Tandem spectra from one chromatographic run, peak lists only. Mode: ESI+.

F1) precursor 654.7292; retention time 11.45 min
196.1374 (100), 210.1350 (84), 214.1501 (51), 541.2427 (48), 527.3223 (31), 228.1110 (30), 427.2058 (24), 626.3152 (24), 441.2270 (22), 186.1812 (11)

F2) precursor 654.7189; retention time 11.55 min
210.1371 (100), 196.1379 (79), 214.1178 (48), 541.2463 (35), 626.3549 (27), 441.2624 (25), 228.1690 (23), 527.2370 (20), 211.1231 (13), 427.2349 (12)

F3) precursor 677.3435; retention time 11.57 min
563.2578 (100), 336.1541 (63), 549.2931 (46), 350.2175 (38), 564.2460 (23), 463.2629 (21), 218.1252 (12), 337.1705 (11), 449.2391 (10), 351.1963 (9)

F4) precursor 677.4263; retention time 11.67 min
563.2864 (100), 336.1474 (65), 549.2685 (45), 350.1419 (35), 463.2254 (27), 564.2477 (21), 218.1135 (13), 449.2592 (12), 354.1438 (10), 337.1537 (9)

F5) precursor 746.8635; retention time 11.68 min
729.4352 (100), 547.2537 (20), 730.3343 (18), 315.2158 (11), 730.5335 (8), 353.1979 (6), 267.2088 (6), 271.1266 (6), 459.3528 (5), 397.1206 (4)

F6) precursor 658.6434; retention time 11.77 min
641.3985 (100), 640.3425 (24), 642.3408 (18), 459.2449 (17), 315.2468 (12), 221.0977 (6), 309.0876 (5), 271.0829 (4), 597.3903 (4), 654.3167 (4)

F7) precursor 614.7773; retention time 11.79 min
597.3598 (100), 415.2360 (16), 598.2758 (13), 315.2185 (7), 509.4358 (5), 271.2271 (5), 416.2412 (3), 553.3989 (3), 309.0844 (3)

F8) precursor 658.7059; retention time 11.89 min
640.3295 (100), 641.3462 (63), 642.3547 (15), 459.2550 (11)

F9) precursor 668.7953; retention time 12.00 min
210.1465 (100), 228.0850 (33), 541.2385 (26), 214.1465 (17), 196.1770 (16), 441.1958 (15), 211.1403 (12), 640.3177 (12), 455.2684 (11), 555.2112 (11)

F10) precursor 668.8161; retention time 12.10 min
210.1646 (100), 541.2603 (32), 228.1296 (32), 214.0872 (19), 196.1240 (18), 441.2738 (13), 211.1648 (12), 555.3289 (11), 200.1269 (11), 640.2554 (9)

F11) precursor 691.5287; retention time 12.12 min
563.2804 (100), 350.1571 (82), 577.2803 (55), 336.1740 (35), 564.2842 (24), 463.2463 (22), 232.1183 (18), 578.2719 (17), 351.1741 (12), 368.2309 (11)

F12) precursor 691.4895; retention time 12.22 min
563.2673 (100), 350.1640 (94), 577.2924 (73), 336.1806 (50), 564.2828 (36), 463.2582 (27), 351.1616 (18), 578.2507 (18), 232.1312 (14), 477.2410 (14)

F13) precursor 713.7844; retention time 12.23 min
668.3409 (100), 669.3083 (25), 210.1699 (19), 228.1354 (5), 670.3395 (4), 541.2656 (4), 441.2796 (3), 211.2101 (3)

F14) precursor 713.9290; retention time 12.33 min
668.3448 (100), 669.3082 (33), 210.1295 (15), 228.1586 (6), 441.2584 (4), 670.3936 (4), 211.0742 (4)

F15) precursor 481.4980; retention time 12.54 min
355.2119 (100), 465.3268 (38), 356.2064 (22), 357.1862 (16), 283.1272 (15), 462.7850 (6), 466.2603 (5), 463.3132 (4), 286.1163 (3)

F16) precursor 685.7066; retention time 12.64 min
668.3734 (100), 669.3277 (48), 210.1549 (32), 211.2097 (22), 228.1448 (12), 229.1501 (7), 557.3203 (7), 459.2500 (6), 556.3213 (6), 457.2924 (5)

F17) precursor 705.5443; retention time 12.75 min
577.2677 (100), 350.1731 (86), 578.2635 (32), 477.2383 (21), 351.1784 (13), 232.0903 (13), 368.1680 (10), 478.2960 (7), 364.1865 (5), 686.3723 (4)

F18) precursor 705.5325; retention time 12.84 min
577.3064 (100), 350.1635 (93), 578.3104 (29), 477.2589 (27), 351.2012 (16), 368.1587 (14), 232.1171 (11), 478.2541 (6), 250.1123 (6), 352.2104 (6)

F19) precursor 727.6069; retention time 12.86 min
682.3820 (100), 683.3735 (25), 210.1438 (17), 228.1482 (8), 555.2538 (8), 455.2886 (5), 556.3260 (4)

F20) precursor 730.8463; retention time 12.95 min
713.4305 (100), 714.4651 (22), 503.2171 (21), 625.3382 (7), 669.4426 (7), 299.2115 (6), 265.1288 (6), 309.1209 (5), 683.4365 (5), 343.2883 (4)

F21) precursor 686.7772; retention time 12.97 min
669.4062 (100), 459.2381 (21), 670.3482 (20), 299.2093 (9), 668.4126 (8), 343.2386 (6), 625.4050 (5), 309.1324 (5), 265.1227 (5), 581.3234 (4)

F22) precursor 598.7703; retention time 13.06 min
581.3619 (100), 582.3191 (19), 371.1843 (15), 299.1622 (5), 343.2485 (5), 177.0807 (3), 221.1571 (3)

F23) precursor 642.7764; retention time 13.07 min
625.3832 (100), 415.1931 (21), 626.3665 (15), 343.2559 (10), 537.3307 (5), 627.3332 (4), 327.1694 (4), 416.2461 (4), 265.1880 (4), 309.1075 (4)

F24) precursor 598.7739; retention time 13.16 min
581.3489 (100), 371.1753 (21), 582.3556 (20), 299.1503 (4), 372.1930 (3)

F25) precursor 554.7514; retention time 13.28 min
537.3600 (100), 538.3297 (29), 327.1610 (14), 328.2292 (4), 343.2523 (4)

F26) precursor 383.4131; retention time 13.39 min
341.1680 (100), 364.4279 (63), 315.0464 (51), 169.0399 (49), 363.2658 (46), 365.1637 (36), 257.0715 (31), 336.4007 (28), 319.1467 (22), 329.0223 (16)

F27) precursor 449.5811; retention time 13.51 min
433.3364 (100), 239.1452 (84), 405.3399 (80), 195.0691 (33), 431.4051 (28), 432.3666 (21), 133.1308 (18), 440.3043 (17), 381.3236 (13), 432.8410 (13)

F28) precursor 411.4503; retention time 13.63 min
393.2812 (100), 353.2278 (89), 285.2056 (79), 269.1955 (67), 191.0954 (47), 395.3388 (47), 392.3018 (46), 211.1271 (36), 267.1548 (33), 283.1948 (28)

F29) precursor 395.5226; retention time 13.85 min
377.2976 (100), 311.2191 (95), 293.1938 (33), 269.2509 (29), 378.3267 (26), 312.2040 (22), 251.1560 (21), 307.2410 (15), 325.2309 (15), 271.1843 (10)

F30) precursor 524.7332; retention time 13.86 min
507.3658 (100), 327.1571 (34), 509.3314 (31), 508.3831 (27), 506.3620 (9), 283.2057 (8), 505.2844 (8), 479.3324 (8), 478.4165 (6), 270.2883 (6)

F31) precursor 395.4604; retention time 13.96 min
377.2913 (100), 311.1578 (26), 269.1458 (12), 293.2234 (8), 376.8324 (8), 271.1274 (7), 376.3011 (7), 378.2713 (7), 283.2094 (7), 307.2610 (6)

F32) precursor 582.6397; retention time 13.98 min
565.3675 (100), 566.3777 (30), 327.1968 (25), 283.2856 (15), 564.4635 (10), 282.2919 (8), 563.5680 (8), 566.6232 (7), 564.8423 (7), 311.2976 (7)

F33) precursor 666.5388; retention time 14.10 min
283.3040 (100), 309.2554 (80), 310.3065 (18), 284.2559 (18), 608.2918 (16), 552.3059 (6), 311.2059 (4), 609.3113 (3)

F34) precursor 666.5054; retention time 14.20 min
608.3204 (100), 309.3025 (69), 283.2799 (67), 552.2876 (59), 664.3836 (33), 609.2943 (15), 553.2891 (15), 496.2809 (13), 607.2880 (13), 647.4611 (13)

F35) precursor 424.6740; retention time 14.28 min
406.3818 (100), 407.3409 (24), 350.3904 (12), 408.3602 (5), 360.3832 (4), 396.3913 (4), 351.3668 (4)

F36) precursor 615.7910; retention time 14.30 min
606.8276 (100), 607.3184 (36), 415.1926 (15), 357.0291 (14), 606.4694 (13), 480.7786 (12), 341.2745 (11), 584.8188 (10), 358.9944 (9), 385.2226 (8)

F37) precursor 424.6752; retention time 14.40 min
406.3427 (100), 407.3451 (53), 350.3512 (13), 408.3026 (11), 405.3769 (6), 239.1183 (6), 360.3655 (6), 396.4263 (4), 388.3505 (3)

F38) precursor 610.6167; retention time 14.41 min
355.0299 (100), 356.0112 (29), 357.0120 (12), 268.9558 (10), 284.9420 (8), 269.9570 (4)

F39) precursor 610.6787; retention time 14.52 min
355.0309 (100), 356.0165 (32), 357.0388 (13), 268.9632 (12), 284.9529 (9), 593.2117 (4)

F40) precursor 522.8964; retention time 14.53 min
298.3541 (100), 270.3354 (72), 505.2442 (29), 507.3063 (22), 283.1916 (20), 271.3262 (15), 465.3972 (12), 506.3053 (10), 296.2990 (9), 268.2718 (9)

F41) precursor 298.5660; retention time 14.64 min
281.0372 (100), 280.2243 (95), 282.2833 (70), 252.8029 (69), 279.1461 (59), 268.3345 (55), 186.2094 (53), 175.0531 (50), 223.1777 (49), 251.0455 (49)

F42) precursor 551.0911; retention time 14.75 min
535.3970 (100), 298.3383 (48), 299.3331 (11), 283.1640 (7), 341.3154 (6)

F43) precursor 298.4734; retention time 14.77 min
279.9908 (100), 237.1474 (93), 227.0533 (88), 224.9906 (84), 121.0204 (79), 109.0964 (74), 280.1852 (66), 212.2720 (60), 133.1427 (59), 125.1451 (52)

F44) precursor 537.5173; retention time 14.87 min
255.1303 (100), 471.3271 (14), 197.1167 (13), 213.0523 (11), 491.2576 (11), 518.2916 (10), 521.3903 (10), 256.1204 (9), 520.3565 (7), 296.2391 (6)

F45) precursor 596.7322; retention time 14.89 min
579.3568 (100), 581.3396 (18), 580.4093 (16), 327.1670 (10), 371.1600 (9), 341.2445 (5), 578.4387 (5), 328.1678 (5), 561.3396 (4), 586.2644 (4)

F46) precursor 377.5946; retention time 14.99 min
171.0825 (100), 159.1100 (96), 157.1480 (52), 197.1237 (31), 253.2091 (27), 251.1201 (19), 185.1072 (16), 172.1136 (14), 160.1047 (13), 211.1249 (12)

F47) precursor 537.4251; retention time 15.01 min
255.1113 (100), 519.2767 (41), 469.3777 (24), 491.3486 (23), 520.1804 (17), 521.4227 (16), 256.1318 (16), 527.9110 (14), 197.0735 (14), 520.3470 (12)

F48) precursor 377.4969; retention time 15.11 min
159.1125 (100), 171.1377 (88), 195.0842 (77), 359.3276 (51), 157.1281 (45), 197.1295 (39), 185.1296 (31), 251.2102 (30), 133.1372 (29), 253.1780 (27)

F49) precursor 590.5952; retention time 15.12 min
323.2992 (100), 573.3087 (90), 324.2973 (25), 574.0203 (13), 574.2585 (11), 572.4531 (9)

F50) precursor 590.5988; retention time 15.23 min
323.3094 (100), 573.3214 (75), 324.2972 (25), 574.2788 (22), 572.5237 (11), 575.0671 (6), 283.2700 (5), 255.2703 (4), 241.2158 (4)

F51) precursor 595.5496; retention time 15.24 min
313.1692 (100), 255.1263 (26), 271.1338 (19), 577.2615 (11), 579.4326 (10), 314.1246 (9), 576.4316 (6), 213.1362 (5), 256.1169 (4), 272.1330 (4)

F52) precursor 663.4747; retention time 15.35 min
607.3185 (100), 551.3195 (96), 552.2828 (36), 608.3030 (35), 495.2707 (34), 489.3512 (18), 496.2763 (13), 405.2599 (7), 490.3733 (6)

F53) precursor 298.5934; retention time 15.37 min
282.9907 (100), 132.9396 (52), 279.1781 (34), 174.1776 (30), 211.8968 (27), 197.1471 (22), 253.2405 (20), 124.1070 (19), 195.1156 (18), 252.7391 (15)

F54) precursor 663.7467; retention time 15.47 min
607.3329 (100), 551.3126 (71), 552.2811 (33), 608.3114 (26), 495.2835 (20), 496.2606 (17), 553.2252 (3)

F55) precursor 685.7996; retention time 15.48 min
668.3593 (100), 669.2605 (30), 429.0416 (16), 515.3478 (13), 430.0263 (12), 672.0229 (9), 641.3478 (6), 431.3030 (6), 669.0251 (6), 667.8892 (6)

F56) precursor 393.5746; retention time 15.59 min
268.1294 (100), 269.1627 (37), 377.3016 (34), 267.1711 (21), 335.3008 (16), 375.3069 (15), 251.1208 (11), 195.0734 (9), 199.1212 (9), 211.1409 (6)

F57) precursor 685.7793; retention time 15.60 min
668.3527 (100), 669.3268 (38), 431.2102 (18), 515.3141 (17), 615.4583 (17), 489.3604 (12), 616.4130 (10), 410.2684 (7), 355.0409 (6), 429.0710 (5)

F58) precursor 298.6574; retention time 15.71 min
281.1281 (100), 133.0427 (47), 253.1181 (44), 150.9907 (43), 163.1083 (43), 279.2406 (38), 199.0220 (35), 243.2401 (29), 262.1782 (29), 252.8335 (18)

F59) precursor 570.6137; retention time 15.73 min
371.1929 (100), 553.3355 (93), 554.2938 (29), 372.1171 (14), 523.3481 (11), 560.7476 (10), 327.1769 (8), 283.1022 (7), 177.0536 (7), 552.4990 (6)

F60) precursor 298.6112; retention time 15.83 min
279.0819 (100), 281.1320 (59), 173.1781 (59), 165.1778 (48), 280.2111 (42), 177.1780 (42), 262.9596 (39), 133.0188 (37), 254.2407 (34), 213.1156 (34)

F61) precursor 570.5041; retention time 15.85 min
371.2062 (100), 553.3197 (76), 550.5966 (52), 551.5216 (31), 552.4512 (16), 554.2759 (15), 372.2356 (15), 283.2568 (12), 315.2393 (11), 555.3214 (6)

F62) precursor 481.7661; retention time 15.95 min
355.2027 (100), 465.3199 (38), 283.1601 (24), 356.1815 (18), 325.2267 (16), 284.1959 (4), 466.2885 (3)

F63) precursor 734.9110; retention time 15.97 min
572.4709 (100), 554.4541 (65), 573.4890 (32), 555.4825 (24), 456.4158 (15), 257.1861 (14), 280.2438 (13), 573.0642 (8), 474.4505 (8), 275.2732 (7)

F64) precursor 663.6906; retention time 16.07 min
607.3147 (100), 551.2824 (71), 552.2931 (27), 495.2366 (26), 608.3023 (26), 496.2682 (12), 549.3126 (10), 336.1401 (5), 553.2964 (4), 449.2534 (3)

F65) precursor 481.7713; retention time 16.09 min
465.3072 (100), 283.1241 (51), 466.3043 (23), 355.2453 (17), 284.0981 (13), 463.3063 (12), 464.4023 (8), 325.1880 (6), 227.2480 (5), 177.1103 (4)

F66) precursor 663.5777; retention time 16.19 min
607.3499 (100), 551.2706 (97), 552.2729 (34), 495.2694 (32), 608.3129 (30), 549.3032 (17), 496.2573 (16), 336.1400 (9), 651.2643 (5), 543.3928 (5)

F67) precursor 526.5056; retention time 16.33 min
509.3041 (100), 327.1605 (84), 510.3109 (22), 328.1941 (13), 508.4065 (7), 509.9267 (5), 511.2952 (5), 221.0986 (5), 283.1553 (4), 177.0509 (3)

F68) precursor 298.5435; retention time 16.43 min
280.9923 (100), 233.1156 (57), 268.2427 (52), 254.3036 (50), 163.0535 (49), 263.1740 (34), 278.9771 (33), 111.1049 (32), 279.1347 (31), 209.0846 (30)

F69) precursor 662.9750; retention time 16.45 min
607.3256 (100), 551.3156 (95), 495.2332 (50), 552.2826 (32), 496.2444 (28), 608.3051 (14), 651.0298 (13), 336.1395 (11), 233.1448 (9), 549.3475 (7)

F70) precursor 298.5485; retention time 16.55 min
279.2102 (100), 268.2718 (49), 245.2089 (47), 156.0532 (46), 225.0532 (35), 251.2090 (32), 262.7349 (29), 195.0576 (28), 239.1470 (27), 113.0970 (26)

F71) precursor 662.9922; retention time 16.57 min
551.2864 (100), 607.3270 (89), 495.2624 (42), 552.2552 (34), 496.2560 (18), 608.3092 (15), 549.2639 (12), 336.1553 (9), 543.4176 (7), 233.1281 (7)

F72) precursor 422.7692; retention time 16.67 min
336.2735 (100), 337.2257 (39), 134.1398 (27), 405.3288 (22), 148.1263 (13), 407.3045 (12), 350.3360 (12), 322.2346 (11), 239.1217 (9), 296.2192 (7)

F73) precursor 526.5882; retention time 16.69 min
509.3061 (100), 327.1737 (86), 510.2801 (29), 328.1693 (9), 508.3976 (9), 511.3546 (7), 177.0641 (6), 283.1278 (4), 221.0795 (4)

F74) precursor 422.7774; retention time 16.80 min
336.2703 (100), 337.2610 (35), 405.3368 (19), 134.1156 (13), 148.1422 (12), 350.2564 (11), 407.2182 (8), 296.2125 (7), 351.2701 (7), 322.2338 (7)

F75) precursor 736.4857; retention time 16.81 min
456.3659 (100), 538.4991 (70), 480.3900 (52), 556.4659 (39), 539.4539 (31), 474.4066 (30), 481.3300 (26), 457.3627 (24), 236.1217 (20), 574.4501 (17)

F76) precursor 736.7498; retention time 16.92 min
456.3738 (100), 480.3636 (56), 474.4098 (56), 457.4189 (28), 481.3174 (28), 236.1284 (22), 538.5122 (20), 498.3117 (13), 475.4095 (12), 558.4852 (7)

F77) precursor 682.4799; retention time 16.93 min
233.1407 (100), 290.9505 (77), 465.2582 (55), 407.1602 (51), 393.2432 (49), 614.4243 (48), 481.7986 (46), 670.0735 (46), 599.0977 (45), 349.1635 (41)

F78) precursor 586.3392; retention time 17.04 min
530.3322 (100), 474.3301 (81), 475.3430 (33), 531.3247 (32), 371.1898 (16), 567.3384 (6), 476.2851 (5), 281.2858 (5), 283.2837 (4), 372.2831 (3)

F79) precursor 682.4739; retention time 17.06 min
407.1313 (100), 309.3249 (92), 291.1636 (82), 614.2455 (70), 669.8812 (62), 349.1286 (62), 483.1473 (57), 670.4587 (56), 617.5009 (54), 490.4116 (53)

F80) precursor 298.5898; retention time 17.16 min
179.0688 (100), 280.2411 (100), 254.2496 (70), 195.0843 (69), 158.2005 (59), 253.1084 (51), 270.2471 (50), 200.1779 (44), 268.1478 (44), 279.0432 (39)

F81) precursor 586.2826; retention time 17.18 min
371.1795 (100), 530.3302 (99), 474.3546 (94), 567.3494 (64), 475.2995 (43), 531.3348 (39), 568.2693 (29), 281.2562 (26), 569.3352 (19), 372.1643 (16)

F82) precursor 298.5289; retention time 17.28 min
239.0641 (100), 281.0307 (71), 191.0677 (60), 187.0222 (56), 139.0846 (36), 279.0534 (35), 111.1306 (31), 278.3177 (27), 142.9281 (27), 280.2719 (24)

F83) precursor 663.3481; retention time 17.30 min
551.3107 (100), 607.3286 (98), 495.2733 (35), 552.2449 (29), 608.2831 (22), 496.2432 (20), 549.3473 (9), 336.1876 (8), 543.3306 (5), 269.2307 (3)

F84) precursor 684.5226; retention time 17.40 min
429.0675 (100), 430.0427 (42), 355.0081 (24), 668.3652 (21), 431.0367 (13), 358.9879 (12), 666.6730 (10), 356.0770 (9), 324.9678 (7), 357.0691 (6)

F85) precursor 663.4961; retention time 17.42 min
607.3175 (100), 551.2954 (94), 552.2890 (34), 495.2392 (28), 608.3291 (28), 496.2262 (17), 549.3116 (6), 336.1854 (6), 543.4203 (4)

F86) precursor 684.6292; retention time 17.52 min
429.0656 (100), 429.9966 (26), 355.0788 (22), 668.2997 (15), 431.0450 (11), 356.0496 (8), 360.9743 (6), 268.9662 (6), 358.9630 (6), 393.2046 (5)

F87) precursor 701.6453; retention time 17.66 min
683.3712 (100), 682.2752 (56), 445.2360 (45), 309.2456 (44), 503.2048 (40), 233.1342 (40), 654.3547 (36), 655.3146 (31), 348.6727 (27), 410.4381 (25)

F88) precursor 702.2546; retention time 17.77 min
683.3732 (100), 685.2881 (72), 233.1823 (57), 503.2717 (48), 577.2913 (42), 563.3132 (40), 689.6623 (38), 682.3540 (38), 309.2938 (38), 674.4918 (37)

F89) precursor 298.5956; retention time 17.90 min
279.2128 (100), 281.1349 (88), 271.0603 (86), 254.8644 (83), 277.1287 (83), 270.1958 (80), 241.2997 (73), 185.9590 (69), 217.1781 (68), 273.7231 (67)

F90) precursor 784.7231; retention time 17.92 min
599.3885 (100), 772.2480 (66), 502.3155 (63), 741.3726 (62), 598.4718 (60), 721.3571 (59), 778.6594 (58), 520.3528 (53), 597.4743 (50), 779.6121 (48)

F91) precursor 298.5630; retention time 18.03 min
185.9372 (100), 294.6808 (26), 290.8970 (25), 280.9298 (24), 250.7369 (24), 283.2458 (21), 177.0538 (21), 274.9285 (21), 243.0530 (20), 256.1628 (19)

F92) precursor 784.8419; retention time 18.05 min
599.4545 (100), 778.5659 (51), 766.5135 (46), 738.5219 (43), 764.4721 (40), 722.2879 (40), 739.4302 (37), 702.5829 (36), 779.4791 (35), 597.5457 (35)

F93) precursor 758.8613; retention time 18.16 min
738.5239 (100), 739.5582 (65), 740.3831 (25), 741.2549 (13), 588.2930 (11), 576.5123 (11), 233.1978 (10), 670.3422 (9), 577.5632 (9), 657.4013 (9)

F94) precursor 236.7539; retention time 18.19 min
118.0596 (100), 159.1139 (25), 191.1377 (24), 195.0655 (21), 203.1060 (19), 189.1137 (17), 207.0484 (14), 175.1681 (12), 108.0520 (10), 176.0891 (9)

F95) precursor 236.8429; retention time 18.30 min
118.0646 (100), 195.0345 (18), 159.1274 (12), 191.1252 (12), 189.1513 (10), 203.0692 (10), 175.1447 (7), 108.0130 (5), 147.1158 (5), 149.9758 (5)

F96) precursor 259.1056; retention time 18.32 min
173.9655 (100), 235.7889 (88), 241.8110 (24), 233.7619 (19), 239.8357 (16), 212.8985 (12), 240.0592 (12), 240.9373 (10), 213.1484 (8), 230.2559 (8)

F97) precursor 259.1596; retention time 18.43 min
235.8009 (100), 173.9737 (87), 216.9469 (29), 241.9070 (25), 239.1406 (17), 230.2334 (15), 129.0970 (15), 243.9114 (11), 172.9907 (11), 233.7411 (11)

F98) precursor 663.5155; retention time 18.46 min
607.3322 (100), 551.2504 (91), 543.3361 (63), 552.3060 (34), 608.3304 (28), 549.3159 (24), 544.3821 (24), 495.2132 (18), 496.1878 (11), 616.5745 (11)

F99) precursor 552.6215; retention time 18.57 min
361.8920 (100), 493.4570 (20), 493.1214 (16), 495.4374 (16), 552.6176 (16), 523.1028 (15), 492.7278 (14), 491.3078 (14), 523.5433 (13), 362.8639 (13)

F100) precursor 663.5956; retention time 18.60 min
607.3342 (100), 551.3015 (85), 543.3027 (29), 608.3724 (27), 496.2538 (24), 552.2514 (20), 495.2063 (18), 336.0849 (13), 544.2640 (13), 549.2141 (10)

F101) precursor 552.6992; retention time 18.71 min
361.8674 (100), 522.3679 (26), 552.6919 (25), 493.0979 (23), 523.7423 (21), 492.7208 (19), 362.9372 (17), 491.9786 (17), 473.7762 (16), 473.2971 (16)

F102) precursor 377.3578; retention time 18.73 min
251.1457 (100), 171.0495 (35), 253.1881 (22), 249.1962 (21), 293.2428 (20), 159.1534 (20), 157.0975 (20), 197.1650 (16), 332.8781 (15), 361.1919 (12)

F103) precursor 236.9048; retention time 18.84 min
118.0588 (100), 195.0253 (16), 191.1071 (10), 159.1718 (10), 189.0884 (9), 203.0344 (8), 216.9612 (7), 175.1504 (7), 176.0536 (6), 108.0278 (5)

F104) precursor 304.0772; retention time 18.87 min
280.7796 (100), 281.8093 (27), 276.8631 (11), 282.2402 (6), 283.2322 (5), 274.8486 (5), 282.8444 (4), 299.9990 (3), 236.7372 (3)

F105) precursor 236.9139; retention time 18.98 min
118.0527 (100), 195.0496 (20), 189.1606 (12), 159.0722 (10), 191.1490 (8), 177.0438 (8), 216.9334 (6), 203.1148 (6), 150.0494 (6), 185.0946 (6)

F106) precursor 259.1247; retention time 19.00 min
235.8131 (100), 173.9592 (65), 212.9498 (20), 217.0699 (15), 233.9069 (14), 239.8461 (11), 247.9274 (9), 238.9470 (9), 240.0293 (9), 216.8356 (9)

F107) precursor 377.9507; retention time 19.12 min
159.1208 (100), 171.1339 (85), 253.1806 (80), 157.1380 (65), 251.1747 (48), 197.0702 (41), 309.2006 (37), 295.1824 (36), 293.2138 (22), 323.2938 (20)

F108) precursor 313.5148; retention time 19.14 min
109.1171 (100), 271.8640 (56), 295.6820 (52), 239.1095 (49), 285.8344 (43), 303.7136 (40), 187.1633 (36), 257.2615 (36), 178.1468 (33), 123.0389 (32)

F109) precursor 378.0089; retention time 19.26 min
253.1331 (100), 157.1055 (80), 295.2534 (74), 171.1669 (74), 309.2479 (72), 159.1129 (62), 211.1143 (61), 281.2157 (33), 251.0392 (32), 119.0415 (31)

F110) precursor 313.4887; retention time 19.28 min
257.3046 (100), 123.0865 (79), 109.0011 (69), 309.2093 (60), 311.3659 (53), 112.0549 (49), 291.1819 (48), 296.7344 (47), 294.9594 (45), 134.8347 (39)

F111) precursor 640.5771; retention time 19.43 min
196.1097 (100), 527.1625 (56), 214.0858 (35), 528.2656 (33), 612.3166 (20), 427.3358 (17), 215.0474 (16), 610.1815 (14), 539.1792 (10), 626.0546 (10)

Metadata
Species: Fungi
Acquired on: amaZon X
Preparation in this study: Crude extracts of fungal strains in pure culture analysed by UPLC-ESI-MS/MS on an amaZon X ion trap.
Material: crude extract of pure fungal culture
Setting: root endosphere isolate
Method: UPLC-ESI-MS/MS, amaZon X
Dataset: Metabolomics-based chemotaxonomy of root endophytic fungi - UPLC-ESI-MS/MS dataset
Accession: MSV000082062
